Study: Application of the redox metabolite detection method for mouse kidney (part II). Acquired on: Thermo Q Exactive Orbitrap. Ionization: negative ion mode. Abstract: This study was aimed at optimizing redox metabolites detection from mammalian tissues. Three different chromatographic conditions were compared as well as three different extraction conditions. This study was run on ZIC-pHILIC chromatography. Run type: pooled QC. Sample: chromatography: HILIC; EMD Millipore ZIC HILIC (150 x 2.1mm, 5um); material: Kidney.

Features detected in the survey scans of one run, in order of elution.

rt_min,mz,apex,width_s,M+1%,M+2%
20.30,536.703,1.4e5,12,-,-
20.30,620.650,8.1e4,16,-,-
20.35,116.955,1.3e5,16,-,-
20.35,117.955,1.1e5,28,-,-
20.43,496.711,4.2e5,44,-,-
20.43,634.625,1.9e5,38,-,-
20.43,734.583,1.1e5,37,-,-
20.43,552.677,9.9e4,42,-,-
20.45,596.669,1.7e5,42,22,55
20.45,118.964,1.6e5,19,-,-
20.48,254.871,1.8e5,31,-,-
20.48,116.956,1.3e5,16,-,-
20.50,338.815,3.2e5,35,7,-
20.50,116.964,1.5e5,19,-,-
20.50,712.601,1.0e5,24,-,-
20.53,156.913,6.7e5,28,-,-
20.53,260.905,4.0e5,30,5,-
20.53,612.644,2.5e5,27,15,-
20.53,398.818,1.1e5,28,-,-
20.53,568.652,1.0e5,25,-,-
20.53,736.580,8.5e4,34,-,-
20.53,392.785,8.2e4,18,-,-
20.53,888.470,7.9e4,25,-,-
20.55,172.926,5.5e5,31,-,-
20.55,512.685,4.7e5,31,6,-
20.55,117.963,2.4e5,43,-,-
20.55,432.738,2.3e5,27,-,-
20.55,116.955,1.4e5,9,-,-
20.55,174.924,9.6e4,30,-,-
20.55,714.599,8.0e4,22,-,-
20.58,536.729,1.4e5,28,-,-
20.58,223.028,8.0e4,9,-,-
20.60,91.022,8.6e5,6,-,-
20.60,514.683,2.3e5,33,-,-
20.60,134.970,1.3e5,40,-,-
20.60,636.623,1.1e5,28,-,-
20.60,674.645,8.6e4,24,-,-
20.62,294.826,3.8e5,34,-,-
20.62,476.728,1.1e5,33,6,28
20.63,162.947,6.2e5,43,-,-
20.63,436.774,4.6e5,36,-,-
20.63,218.914,1.3e5,18,-,-
20.63,162.953,1.3e5,42,-,-
20.63,574.686,1.2e5,21,23,-
20.63,834.538,9.5e4,10,-,-
20.63,538.727,8.0e4,17,-,-
20.65,650.599,1.6e5,27,-,-
20.65,374.773,9.4e5,35,5,36
20.65,216.916,7.8e5,33,-,-
20.65,430.740,5.3e5,31,5,-
20.65,74.968,4.4e5,40,-,-
20.65,474.730,3.0e5,33,-,-
20.65,298.861,2.6e5,33,-,-
20.65,652.597,1.2e5,25,-,-
20.65,890.468,8.6e4,16,-,-
20.68,115.076,6.6e5,13,-,-
20.68,438.772,1.6e5,36,-,-
20.73,614.642,1.6e5,27,-,-
20.73,116.965,1.0e5,6,-,-
20.75,95.986,1.4e5,27,-,-
20.75,139.976,1.4e5,37,-,-
20.78,91.022,8.1e5,7,-,-
20.78,116.964,1.1e5,9,-,-
20.85,94.993,8.3e5,43,-,-
20.93,100.986,8.6e5,11,-,-
